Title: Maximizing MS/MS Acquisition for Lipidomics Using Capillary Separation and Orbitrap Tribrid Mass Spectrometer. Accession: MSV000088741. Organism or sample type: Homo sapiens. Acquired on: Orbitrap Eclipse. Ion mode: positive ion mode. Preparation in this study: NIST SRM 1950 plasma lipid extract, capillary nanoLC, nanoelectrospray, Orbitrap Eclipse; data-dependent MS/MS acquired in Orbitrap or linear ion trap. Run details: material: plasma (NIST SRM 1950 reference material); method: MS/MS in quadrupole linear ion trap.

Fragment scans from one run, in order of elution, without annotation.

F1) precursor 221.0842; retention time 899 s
56.967 7
68.989 8
73.007 17
75.069 7
91.005 18
93.037 10
95.108 7
149.050 100
177.029 7
181.027 6

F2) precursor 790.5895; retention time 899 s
87.025 15
89.037 100
123.072 27
177.161 24
184.070 44
271.310 14
690.292 13
731.550 21
755.409 14
790.582 89

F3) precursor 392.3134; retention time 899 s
70.968 21
81.012 6
98.960 11
123.033 7
148.971 100
149.963 55
167.084 8
202.119 8
216.116 7
374.269 6

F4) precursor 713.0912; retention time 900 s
99.105 8
115.077 11
121.116 6
164.078 100
216.179 5
298.239 9
439.686 9
571.774 17
572.228 39
576.879 6

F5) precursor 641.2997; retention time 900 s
299.126 23
300.099 23
306.010 42
379.120 25
380.094 22
512.154 26
529.177 22
530.214 57
568.289 17
586.260 100

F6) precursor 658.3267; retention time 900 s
70.959 14
89.046 31
133.105 22
299.151 15
379.079 23
511.173 12
529.200 30
567.199 12
585.292 86
641.368 100

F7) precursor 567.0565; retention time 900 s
86.062 12
104.104 100
105.130 11
146.891 3
184.071 97
508.311 13
509.338 66
550.356 16

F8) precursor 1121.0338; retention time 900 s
391.769 15
485.158 14
509.263 11
571.625 13
572.030 100
573.936 13
723.009 13
877.300 25
886.148 16
953.504 16

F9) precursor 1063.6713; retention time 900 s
86.087 10
104.095 27
184.003 100
203.077 6
395.361 3
520.224 13
526.355 7
544.362 23
643.313 4
1020.317 5

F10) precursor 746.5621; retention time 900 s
70.994 22
87.039 12
89.098 100
104.139 8
117.057 14
133.096 71
177.160 20
183.951 23
507.342 9
728.492 9

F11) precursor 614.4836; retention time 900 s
70.971 41
85.038 25
86.949 12
89.103 86
104.010 14
117.049 16
133.060 100
176.995 37
227.152 44
597.436 23

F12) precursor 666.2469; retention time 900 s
86.085 63
126.106 27
184.091 31
225.962 75
288.758 20
305.951 69
346.072 53
526.426 68
527.108 55
648.332 100

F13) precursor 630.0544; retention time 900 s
83.047 100
104.118 13
110.968 41
142.030 26
261.998 11
379.063 16
571.275 11
571.820 82
572.223 27
586.284 12

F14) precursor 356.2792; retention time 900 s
57.027 56
73.016 60
91.071 57
121.010 64
133.052 28
165.144 57
227.030 48
284.863 31
286.022 100
338.119 27

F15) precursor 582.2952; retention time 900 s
86.118 13
104.055 100
105.135 36
106.072 23
184.126 16
215.982 13
476.308 16
523.339 16
524.330 51
565.894 18

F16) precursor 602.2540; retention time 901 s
86.027 30
104.094 100
119.001 22
133.175 57
134.107 19
177.023 20
267.855 22
315.046 40
322.004 21
542.292 22

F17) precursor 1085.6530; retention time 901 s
104.030 81
146.920 39
337.179 17
359.235 33
483.182 71
483.682 17
507.212 100
542.140 26
542.482 40
566.366 65

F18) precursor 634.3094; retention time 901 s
133.143 100
147.116 11
165.100 24
177.097 33
209.169 11
247.248 44
291.235 90
335.272 15
491.378 11
617.478 23

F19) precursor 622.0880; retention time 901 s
83.022 6
99.011 10
100.094 42
101.095 24
363.271 21
510.234 7
511.276 15
538.408 8
566.264 15
567.236 100

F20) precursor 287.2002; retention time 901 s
180.094 100
181.076 71
195.114 5

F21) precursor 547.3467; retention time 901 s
87.067 83
89.046 54
104.138 100
105.128 45
133.091 60
184.084 95
185.105 56
186.149 58
292.192 34
530.457 36

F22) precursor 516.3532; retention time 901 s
103.051 10
104.100 62
119.056 4
146.989 8
247.215 6
291.295 5
311.243 6
373.148 4
457.240 100
481.370 4

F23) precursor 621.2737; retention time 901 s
377.125 8
433.152 7
509.211 22
565.245 100

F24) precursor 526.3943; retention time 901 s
62.019 18
86.092 8
93.089 7
95.101 6
131.142 6
133.105 8
173.086 7
227.201 25
354.287 14
385.289 100

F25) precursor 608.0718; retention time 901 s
86.040 7
87.033 100
88.000 36
104.016 10
129.910 9
130.974 6
131.987 6
221.267 6
224.964 5
547.882 22

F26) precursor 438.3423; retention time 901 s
56.984 7
71.075 5
85.091 10
87.030 8
89.086 12
227.203 100
281.252 16
298.283 14
338.318 90
420.283 8

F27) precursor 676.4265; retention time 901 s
88.104 56
184.021 23
201.139 100
202.097 50
313.327 91
314.229 83
401.330 79
402.186 57
514.324 48
617.105 22

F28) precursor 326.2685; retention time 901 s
56.982 37
58.962 52
71.032 19
85.048 15
89.058 18
121.098 31
165.089 30
183.012 31
284.251 100
308.156 18

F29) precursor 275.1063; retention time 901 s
95.037 20
105.009 100
109.041 17
135.140 14
147.104 15
149.074 14
161.192 14
197.095 43
201.169 23
257.171 65

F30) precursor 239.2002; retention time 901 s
56.924 65
81.052 34
91.035 78
94.979 35
105.074 37
119.010 51
123.136 38
133.109 52
183.008 33
221.008 100

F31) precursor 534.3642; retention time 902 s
86.089 5
117.105 6
119.111 5
159.051 6
221.151 5
239.079 4
379.127 5
397.342 7
475.316 100
534.358 40

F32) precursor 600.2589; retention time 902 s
71.101 24
83.036 8
85.112 27
89.101 89
104.127 33
133.029 100
177.120 40
327.219 14
415.299 42
600.250 13

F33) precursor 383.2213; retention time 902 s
56.927 13
81.002 13
95.019 21
97.070 12
109.043 14
119.111 100
121.060 12
197.041 17
213.211 13
327.017 13

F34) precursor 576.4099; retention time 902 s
86.966 17
89.074 37
121.040 19
131.085 20
133.080 43
159.024 100
183.963 22
202.051 19
379.203 31
435.099 20

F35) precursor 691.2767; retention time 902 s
439.118 4
443.038 8
453.049 7
471.164 10
643.305 48
644.354 100
645.333 6
661.252 13

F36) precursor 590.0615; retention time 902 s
69.039 8
89.106 26
112.095 21
130.079 100
133.082 29
165.092 8
177.106 9
247.203 11
291.299 26
573.459 10

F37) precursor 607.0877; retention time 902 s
69.011 5
112.034 17
130.055 100
590.066 33

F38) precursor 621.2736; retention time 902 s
100.079 18
378.060 4
433.134 4
434.133 6
509.195 6
510.236 22
565.256 15
566.314 100

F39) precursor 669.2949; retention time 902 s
119.131 5
377.064 6
378.083 8
509.096 5
510.178 21
540.238 9
565.238 18
566.244 100
622.306 87
635.383 8

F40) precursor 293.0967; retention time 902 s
80.976 9
95.087 12
101.099 25
109.013 10
123.053 100
149.020 29
197.156 15
237.131 10
257.160 29
275.219 17

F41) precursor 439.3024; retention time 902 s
57.007 15
89.021 45
99.030 100
119.048 21
121.020 24
132.997 29
165.055 16
181.013 14
315.182 15
352.073 47

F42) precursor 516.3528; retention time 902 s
85.988 5
103.100 15
104.137 54
146.911 10
221.136 5
292.150 6
312.306 5
457.262 14
458.148 100
482.291 6

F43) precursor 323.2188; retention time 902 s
57.029 24
69.076 9
95.000 10
99.030 11
109.070 15
123.035 13
137.068 10
211.197 18
267.107 100
305.161 16

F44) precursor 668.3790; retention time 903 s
119.138 11
147.034 4
376.992 11
407.050 5
433.166 10
509.174 26
539.224 10
565.256 100
595.192 5
621.293 81

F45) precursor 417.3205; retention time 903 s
94.994 14
117.075 18
118.996 34
120.105 27
120.995 14
142.013 12
318.062 10
340.206 25
382.381 100
400.338 11

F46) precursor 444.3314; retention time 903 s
56.969 6
71.052 11
121.066 6
139.122 14
185.040 28
203.073 100
315.200 3

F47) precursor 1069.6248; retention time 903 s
104.103 100
184.057 71
188.991 18
507.279 13
526.427 26
544.135 91
544.562 37
585.240 15
660.688 14
678.028 18

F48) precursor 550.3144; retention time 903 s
119.075 34
149.033 21
167.022 17
221.114 70
225.015 50
239.006 100
295.221 39
299.009 39
369.200 34
491.183 11

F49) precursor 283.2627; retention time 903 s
55.015 18
56.931 9
69.051 8
70.981 6
88.038 46
88.968 19
95.102 8
109.059 5
142.058 100
143.055 88

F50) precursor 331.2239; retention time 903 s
81.047 15
91.034 15
98.962 100
107.094 11
107.972 28
148.897 16
174.998 10
229.154 10
271.050 24
313.214 22

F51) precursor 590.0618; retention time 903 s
71.075 19
89.077 79
130.054 100
131.051 56
133.089 73
134.045 19
177.062 22
291.277 30
292.225 47
574.422 31

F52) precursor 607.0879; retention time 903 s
69.097 11
86.068 10
87.052 100
112.034 23
113.067 6
130.040 81
131.034 36
369.161 7
547.034 13
591.009 44

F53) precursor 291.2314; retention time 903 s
56.924 51
81.076 43
85.031 79
95.066 51
109.143 61
121.071 68
123.143 54
135.122 37
255.086 79
273.221 100

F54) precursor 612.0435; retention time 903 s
223.125 26
239.126 25
285.144 16
287.155 11
299.206 14
301.089 11
355.052 60
356.012 31
357.095 100
375.236 11

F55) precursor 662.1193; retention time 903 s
88.978 4
123.031 11
137.987 12
140.078 100
166.020 20
184.103 7

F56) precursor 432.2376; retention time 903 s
71.021 13
85.053 8
98.976 9
119.119 100
120.017 41
123.052 12
135.023 32
136.097 17
149.029 11
377.093 18

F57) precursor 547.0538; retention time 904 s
87.050 66
89.034 60
104.106 74
119.086 100
133.066 69
184.053 69
185.131 36
186.110 41
292.299 40
530.395 36

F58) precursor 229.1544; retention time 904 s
54.939 14
69.007 20
88.073 8
95.055 8
99.988 100
108.074 18
114.149 14
150.984 8
159.035 7
211.172 7

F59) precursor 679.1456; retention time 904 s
71.025 24
87.042 24
89.097 97
133.090 100
140.053 62
177.022 27
247.223 26
291.199 46
292.257 59
662.540 23

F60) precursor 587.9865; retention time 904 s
84.022 24
104.033 56
184.126 30
202.071 36
246.083 23
261.770 31
355.902 22
485.245 100
528.204 24
570.360 29
